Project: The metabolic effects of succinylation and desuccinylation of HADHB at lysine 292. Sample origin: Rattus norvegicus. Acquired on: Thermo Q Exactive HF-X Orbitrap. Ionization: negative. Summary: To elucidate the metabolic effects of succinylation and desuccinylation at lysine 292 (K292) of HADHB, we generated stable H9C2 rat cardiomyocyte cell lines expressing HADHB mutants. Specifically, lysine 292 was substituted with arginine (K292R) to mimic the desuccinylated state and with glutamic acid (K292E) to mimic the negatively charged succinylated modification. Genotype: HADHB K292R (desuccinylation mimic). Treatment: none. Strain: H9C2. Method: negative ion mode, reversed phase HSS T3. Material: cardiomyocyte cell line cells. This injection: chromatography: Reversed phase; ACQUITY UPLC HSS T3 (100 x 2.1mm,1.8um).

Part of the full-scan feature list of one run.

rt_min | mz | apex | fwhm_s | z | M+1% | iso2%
1.36 | 126.030 | 5.4e5 | 24 | - | - | -
1.37 | 224.108 | 3.0e6 | 5 | 1 | 25 | -
1.37 | 187.107 | 4.4e5 | 3 | - | - | -
1.37 | 180.989 | 4.1e5 | 9 | - | - | -
1.39 | 219.133 | 4.1e6 | 8 | - | - | -
1.39 | 535.872 | 6.5e5 | 10 | - | - | -
1.39 | 218.932 | 3.9e5 | 7 | - | - | -
1.40 | 219.077 | 7.6e5 | 7 | - | - | -
1.40 | 136.099 | 5.6e5 | 54 | - | - | -
1.40 | 163.076 | 4.8e5 | 4 | - | - | -
1.40 | 237.988 | 4.7e5 | 7 | - | - | -
1.41 | 103.039 | 4.8e6 | 16 | - | - | -
1.41 | 159.029 | 1.1e6 | 54 | - | - | -
1.42 | 297.443 | 2.2e6 | 112 | - | - | -
1.42 | 178.962 | 2.0e6 | 29 | - | - | -
1.42 | 209.060 | 1.6e6 | 14 | - | - | -
1.42 | 236.931 | 8.1e5 | 22 | - | - | -
1.42 | 396.842 | 6.9e5 | 10 | - | - | -
1.42 | 156.066 | 6.5e5 | 9 | - | - | -
1.42 | 323.028 | 4.0e5 | 19 | - | - | -
1.44 | 104.034 | 1.4e6 | 70 | - | - | -
1.44 | 613.144 | 5.5e5 | 13 | - | - | -
1.44 | 213.186 | 5.3e5 | 52 | - | - | -
1.44 | 126.019 | 4.8e5 | 49 | - | - | -
1.44 | 179.975 | 4.3e5 | 15 | - | - | -
1.45 | 197.807 | 9.7e5 | 14 | - | - | -
1.45 | 97.029 | 7.9e5 | 17 | - | - | -
1.45 | 258.913 | 6.2e5 | 13 | - | - | -
1.45 | 147.066 | 6.1e5 | 6 | - | - | -
1.45 | 199.804 | 5.6e5 | 15 | - | - | -
1.45 | 156.894 | 4.6e5 | 29 | - | - | -
1.45 | 155.034 | 4.0e5 | 4 | - | - | -
1.46 | 608.082 | 6.7e5 | 12 | - | - | -
1.46 | 130.058 | 4.4e5 | 11 | - | - | -
1.46 | 158.925 | 4.0e5 | 20 | - | - | -
1.46 | 111.044 | 4.0e5 | 6 | - | - | -
1.47 | 116.971 | 4.5e6 | 53 | - | - | -
1.47 | 298.931 | 1.3e6 | 18 | - | - | -
1.47 | 203.049 | 1.2e6 | 10 | - | - | -
1.47 | 195.810 | 9.9e5 | 13 | - | - | -
1.47 | 576.914 | 7.6e5 | 11 | - | - | -
1.47 | 155.865 | 3.8e5 | 18 | - | - | -
1.48 | 305.022 | 8.2e5 | 43 | - | - | -
1.48 | 148.043 | 6.0e5 | 8 | - | - | -
1.48 | 401.111 | 5.3e5 | 9 | - | - | -
1.50 | 326.109 | 5.0e6 | 8 | 1 | 16 | -
1.50 | 364.066 | 1.8e6 | 6 | - | - | -
1.50 | 463.112 | 1.8e6 | 9 | 1 | 18 | -
1.50 | 327.934 | 1.2e6 | 36 | - | - | -
1.50 | 96.952 | 8.5e5 | 11 | - | - | -
1.50 | 485.093 | 7.7e5 | 10 | - | - | -
1.50 | 404.998 | 6.2e5 | 23 | - | - | -
1.50 | 303.536 | 5.4e5 | 10 | - | - | -
1.50 | 171.093 | 5.4e5 | 12 | - | - | -
1.50 | 160.892 | 4.8e5 | 15 | - | - | -
1.50 | 588.074 | 4.5e5 | 7 | - | - | -
1.50 | 237.988 | 3.8e5 | 14 | - | - | -
1.50 | 194.967 | 3.7e5 | 7 | - | - | -
1.51 | 174.946 | 7.8e5 | 22 | - | - | -
1.51 | 215.981 | 7.8e5 | 20 | - | - | -
1.51 | 210.909 | 6.9e5 | 52 | - | - | -
1.51 | 482.961 | 6.2e5 | 15 | - | - | -
1.51 | 358.861 | 6.1e5 | 13 | - | - | -
1.51 | 238.900 | 6.1e5 | 22 | - | - | -
1.51 | 566.047 | 4.9e5 | 5 | - | - | -
1.51 | 159.893 | 4.8e5 | 49 | - | - | -
1.51 | 112.941 | 4.6e5 | 10 | - | - | -
1.52 | 266.090 | 1.2e6 | 8 | - | - | -
1.52 | 143.020 | 4.1e5 | 18 | - | - | -
1.54 | 223.019 | 2.2e6 | 25 | - | - | -
1.54 | 324.962 | 7.3e5 | 10 | - | - | -
1.54 | 122.032 | 6.4e5 | 37 | - | - | -
1.54 | 200.945 | 5.4e5 | 17 | - | - | -
1.54 | 135.049 | 5.2e5 | 16 | - | - | -
1.54 | 656.874 | 4.9e5 | 12 | - | - | -
1.54 | 176.092 | 3.5e5 | 8 | - | - | -
1.55 | 305.068 | 2.0e6 | 19 | - | - | -
1.55 | 260.976 | 1.6e6 | 20 | - | - | -
1.55 | 282.957 | 1.0e6 | 17 | - | - | -
1.55 | 376.118 | 9.5e5 | 13 | - | - | -
1.55 | 327.050 | 7.5e5 | 5 | - | - | -
1.55 | 523.994 | 4.0e5 | 8 | - | - | -
1.56 | 118.968 | 1.9e6 | 52 | - | - | -
1.56 | 156.066 | 5.6e5 | 21 | - | - | -
1.56 | 97.219 | 5.5e5 | 3 | - | - | -
1.57 | 151.042 | 3.1e6 | 8 | - | - | -
1.57 | 310.485 | 6.4e5 | 8 | - | - | -
1.57 | 116.932 | 4.7e5 | 16 | - | - | -
1.57 | 127.075 | 4.4e5 | 23 | - | - | -
1.57 | 198.975 | 3.8e5 | 11 | - | - | -
1.59 | 85.003 | 1.3e6 | 20 | - | - | -
1.59 | 576.908 | 8.9e5 | 50 | - | - | -
1.59 | 621.974 | 6.5e5 | 10 | - | - | -
1.59 | 305.569 | 4.9e5 | 8 | - | - | -
1.60 | 186.865 | 5.6e5 | 52 | - | - | -
1.60 | 463.998 | 4.6e5 | 6 | - | - | -
1.60 | 195.034 | 4.4e5 | 40 | - | - | -
1.61 | 253.032 | 9.7e5 | 18 | - | - | -
1.61 | 136.051 | 4.8e5 | 12 | - | - | -
1.61 | 199.097 | 4.7e5 | 49 | - | - | -
